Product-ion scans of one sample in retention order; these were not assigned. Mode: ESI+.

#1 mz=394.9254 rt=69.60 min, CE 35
Mz 377.3919 Int 999
Mz 376.4628 Int 263

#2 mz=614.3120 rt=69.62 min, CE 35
Mz 597.4666 Int 999
Mz 595.5588 Int 985
Mz 596.4387 Int 718
Mz 594.7202 Int 692
Mz 351.2916 Int 689
Mz 568.1221 Int 607
Mz 509.5300 Int 542
Mz 399.3883 Int 525
Mz 553.6028 Int 517
Mz 277.1993 Int 500

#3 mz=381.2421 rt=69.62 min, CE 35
Mz 363.2625 Int 999
Mz 340.0526 Int 70
Mz 323.2995 Int 47

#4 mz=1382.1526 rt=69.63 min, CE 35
Mz 776.3546 Int 999
Mz 1113.3706 Int 997
Mz 1359.0598 Int 334

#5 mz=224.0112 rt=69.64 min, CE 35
Mz 182.8625 Int 999
Mz 207.0580 Int 290
Mz 208.1166 Int 263
Mz 200.8520 Int 147
Mz 205.0933 Int 82
Mz 206.2008 Int 70
Mz 165.1640 Int 58
Mz 208.9356 Int 41

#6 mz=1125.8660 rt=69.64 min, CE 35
Mz 1089.2949 Int 999
Mz 1003.6577 Int 882
Mz 1097.3746 Int 811
Mz 969.1753 Int 589
Mz 1059.0344 Int 587
Mz 1115.4846 Int 502
Mz 1106.0203 Int 494
Mz 945.3224 Int 391
Mz 1107.5657 Int 232
Mz 881.3483 Int 205

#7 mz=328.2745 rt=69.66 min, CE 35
Mz 310.2841 Int 999
Mz 311.3015 Int 88
Mz 282.2412 Int 73
Mz 287.2018 Int 71
Mz 300.3708 Int 43

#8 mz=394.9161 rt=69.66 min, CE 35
Mz 377.3140 Int 999
Mz 348.9534 Int 41

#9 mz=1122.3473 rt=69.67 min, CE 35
Mz 990.1250 Int 999
Mz 878.1237 Int 289
Mz 890.0493 Int 191
Mz 990.9990 Int 181
Mz 767.0781 Int 103
Mz 1104.4915 Int 76
Mz 891.2693 Int 75
Mz 778.0529 Int 50
Mz 1050.9512 Int 45
Mz 391.0009 Int 40

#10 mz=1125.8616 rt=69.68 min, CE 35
Mz 792.2751 Int 999
Mz 1101.7068 Int 999
Mz 1079.5361 Int 877
Mz 1096.1055 Int 710
Mz 968.4075 Int 695
Mz 1108.8125 Int 363
Mz 1081.9285 Int 268

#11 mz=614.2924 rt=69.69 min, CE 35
Mz 595.9698 Int 999
Mz 578.0892 Int 394
Mz 567.7368 Int 258
Mz 604.7686 Int 258
Mz 571.4775 Int 240
Mz 609.5038 Int 215
Mz 556.5104 Int 191
Mz 548.3046 Int 181
Mz 282.9421 Int 158
Mz 425.2491 Int 140

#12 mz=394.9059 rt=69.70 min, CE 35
Mz 377.2550 Int 999
Mz 376.3323 Int 242
Mz 335.2024 Int 76

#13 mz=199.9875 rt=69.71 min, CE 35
Mz 158.8471 Int 999

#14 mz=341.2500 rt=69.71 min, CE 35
Mz 324.3378 Int 999
Mz 323.2964 Int 670
Mz 146.9514 Int 44
Mz 300.8672 Int 44
Mz 120.9706 Int 41
Mz 307.0630 Int 40

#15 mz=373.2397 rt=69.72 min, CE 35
Mz 355.1326 Int 999
Mz 363.4001 Int 190
Mz 337.3484 Int 182
Mz 327.1633 Int 161
Mz 265.2286 Int 95
Mz 331.7556 Int 86
Mz 364.3326 Int 67
Mz 355.8896 Int 62
Mz 281.2563 Int 54
Mz 284.2370 Int 53

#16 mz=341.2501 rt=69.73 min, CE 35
Mz 323.2730 Int 999
Mz 247.2829 Int 68

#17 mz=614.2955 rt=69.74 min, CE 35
Mz 595.3990 Int 999
Mz 596.5664 Int 848
Mz 573.0178 Int 601
Mz 578.1174 Int 600
Mz 568.2664 Int 452
Mz 597.4042 Int 380
Mz 567.4528 Int 306
Mz 520.0267 Int 279
Mz 501.0851 Int 239
Mz 370.1837 Int 216

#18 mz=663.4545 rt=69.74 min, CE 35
Mz 607.4373 Int 999
Mz 551.3737 Int 646
Mz 645.4883 Int 135
Mz 495.4258 Int 120
Mz 544.5798 Int 46

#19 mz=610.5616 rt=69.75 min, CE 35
Mz 593.2249 Int 999
Mz 592.1041 Int 879
Mz 569.2956 Int 416
Mz 564.2128 Int 313
Mz 595.2842 Int 221
Mz 567.1623 Int 216
Mz 600.5206 Int 201
Mz 483.4010 Int 194
Mz 349.2030 Int 186
Mz 219.1715 Int 184

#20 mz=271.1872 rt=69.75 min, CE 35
Mz 253.1613 Int 999
Mz 157.1604 Int 98
Mz 165.0963 Int 80
Mz 193.0293 Int 72
Mz 229.8540 Int 70
Mz 225.1219 Int 68
Mz 129.0926 Int 64
Mz 201.1027 Int 55
Mz 155.1917 Int 54
Mz 146.9905 Int 48

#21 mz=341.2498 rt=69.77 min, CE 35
Mz 323.2914 Int 999

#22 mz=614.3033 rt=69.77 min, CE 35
Mz 595.4413 Int 999
Mz 596.2476 Int 918
Mz 606.0938 Int 334
Mz 515.5977 Int 254
Mz 568.5135 Int 245
Mz 597.1437 Int 206
Mz 572.8698 Int 200
Mz 529.5753 Int 189
Mz 464.2029 Int 181
Mz 425.1410 Int 179

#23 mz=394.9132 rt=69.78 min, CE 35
Mz 377.4014 Int 999
Mz 337.3442 Int 69
Mz 348.8366 Int 58
Mz 335.2465 Int 55

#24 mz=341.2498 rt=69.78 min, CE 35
Mz 324.3555 Int 999
Mz 323.2869 Int 644
Mz 135.1035 Int 54
Mz 161.0378 Int 46

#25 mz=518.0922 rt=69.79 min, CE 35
Mz 499.5934 Int 999
Mz 500.5398 Int 620
Mz 485.8508 Int 371
Mz 474.2033 Int 339
Mz 437.8289 Int 299
Mz 309.1195 Int 246
Mz 431.2449 Int 233
Mz 486.8035 Int 221
Mz 341.8464 Int 185
Mz 484.4219 Int 163

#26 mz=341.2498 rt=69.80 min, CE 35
Mz 323.2309 Int 999
Mz 247.2926 Int 47

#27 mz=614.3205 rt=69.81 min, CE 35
Mz 595.8626 Int 999
Mz 605.7682 Int 371
Mz 343.1974 Int 354
Mz 581.6031 Int 348
Mz 540.3334 Int 335
Mz 568.4981 Int 324
Mz 393.4107 Int 313
Mz 594.6677 Int 283
Mz 249.1480 Int 235
Mz 545.4590 Int 206

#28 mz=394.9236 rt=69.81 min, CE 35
Mz 377.2957 Int 999
Mz 337.2785 Int 51
Mz 353.8832 Int 45

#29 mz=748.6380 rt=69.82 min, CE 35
Mz 730.6531 Int 999
Mz 723.1434 Int 520
Mz 633.8558 Int 436
Mz 702.4526 Int 334
Mz 707.5508 Int 267
Mz 677.8831 Int 215
Mz 737.3048 Int 183
Mz 729.7728 Int 152
Mz 649.5071 Int 125
Mz 665.6228 Int 114

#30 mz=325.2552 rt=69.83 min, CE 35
Mz 269.1783 Int 999
Mz 268.1613 Int 273
Mz 307.2038 Int 186
Mz 247.3121 Int 44

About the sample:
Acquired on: LTQ-FT (Thermo Fisher Scientific)
Sample: a blank or control run
Data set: LC-MS analysis of parsley
